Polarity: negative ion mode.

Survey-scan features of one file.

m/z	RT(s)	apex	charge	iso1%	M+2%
299.776	1081	6.9e1	-	-	-
519.590	1081	6.7e1	-	-	-
431.643	1081	6.2e1	-	-	-
402.697	1081	5.5e1	-	-	-
550.583	1081	4.9e1	-	-	-
144.890	1081	4.8e1	-	-	-
408.702	1081	4.6e1	-	-	-
218.823	1081	4.3e1	-	-	-
143.893	1081	4.2e1	-	-	-
580.557	1081	4.0e1	-	-	-
696.474	1081	3.9e1	-	-	-
304.773	1082	1.9e2	-	-	-
306.773	1082	1.7e2	-	-	-
361.706	1082	9.2e1	-	-	-
451.664	1082	8.6e1	-	-	-
300.776	1082	8.3e1	-	-	-
359.705	1082	8.3e1	-	-	-
362.708	1082	8.2e1	-	-	-
301.772	1082	6.8e1	-	-	-
669.521	1082	6.8e1	-	-	-
404.695	1082	6.3e1	-	-	-
513.596	1082	5.8e1	-	-	-
671.540	1082	5.7e1	-	-	-
444.660	1082	5.6e1	-	-	-
505.590	1082	5.4e1	-	-	-
405.695	1082	5.4e1	-	-	-
435.647	1082	5.2e1	-	-	-
512.598	1082	5.2e1	-	-	-
601.551	1082	5.1e1	-	-	-
366.713	1082	4.6e1	-	-	-
443.663	1082	4.3e1	-	-	-
399.700	1082	3.9e1	-	-	-
731.456	1082	3.7e1	-	-	-
403.698	1082	3.7e1	-	-	-
302.773	1083	1.8e2	-	-	-
305.773	1083	1.6e2	-	-	-
303.773	1083	9.9e1	-	-	-
448.661	1083	8.9e1	-	-	-
593.551	1083	8.8e1	-	-	-
446.663	1083	8.5e1	-	-	-
595.547	1083	6.6e1	-	-	-
596.555	1083	6.5e1	-	-	-
668.500	1083	5.9e1	-	-	-
455.670	1083	5.3e1	-	-	-
506.594	1083	5.2e1	-	-	-
356.703	1083	4.8e1	-	-	-
439.665	1083	4.3e1	-	-	-
549.584	1083	4.1e1	-	-	-
355.703	1083	3.8e1	-	-	-
307.774	1084	1.3e2	-	-	-
447.662	1084	1.0e2	-	-	-
360.703	1084	8.7e1	-	-	-
358.707	1084	7.5e1	-	-	-
515.588	1084	6.8e1	-	-	-
665.495	1084	6.7e1	-	-	-
445.664	1084	6.4e1	-	-	-
365.706	1084	6.2e1	-	-	-
518.580	1084	5.8e1	-	-	-
406.692	1084	5.5e1	-	-	-
442.662	1084	4.8e1	-	-	-
600.558	1084	4.5e1	-	-	-
653.490	1084	3.8e1	-	-	-
520.590	1085	6.3e1	-	-	-
504.594	1085	5.1e1	-	-	-
507.598	1085	4.7e1	-	-	-
582.550	1085	4.5e1	-	-	-
585.551	1085	4.3e1	-	-	-
379.707	1085	3.7e1	-	-	-
354.707	1085	3.6e1	-	-	-
300.773	1086	8.7e1	-	-	-
363.707	1086	7.5e1	-	-	-
592.548	1086	6.8e1	-	-	-
666.486	1086	6.3e1	-	-	-
508.606	1086	5.8e1	-	-	-
588.550	1086	5.4e1	-	-	-
692.466	1086	4.8e1	-	-	-
599.553	1086	4.3e1	-	-	-
659.478	1086	4.0e1	-	-	-
598.555	1087	5.6e1	-	-	-
510.593	1087	4.8e1	-	-	-
664.490	1088	4.9e1	-	-	-
404.700	1089	4.4e1	-	-	-
301.776	1090	7.6e1	-	-	-
454.670	1090	5.7e1	-	-	-
392.812	1091	3.8e1	-	-	-
434.662	1091	3.6e1	-	-	-
364.710	1092	5.9e1	-	-	-
404.696	1093	3.9e1	-	-	-
517.589	1093	3.8e1	-	-	-
595.555	1094	4.6e1	-	-	-
454.662	1094	3.8e1	-	-	-
365.715	1095	4.9e1	-	-	-
246.927	1095	4.7e1	-	-	-
308.770	1098	8.7e1	-	-	-
512.596	1098	3.8e1	-	-	-
307.771	1099	7.5e1	-	-	-
593.550	1099	4.4e1	-	-	-
449.670	1101	4.0e1	-	-	-
250.931	1102	5.4e1	-	-	-
298.780	1104	4.7e1	-	-	-
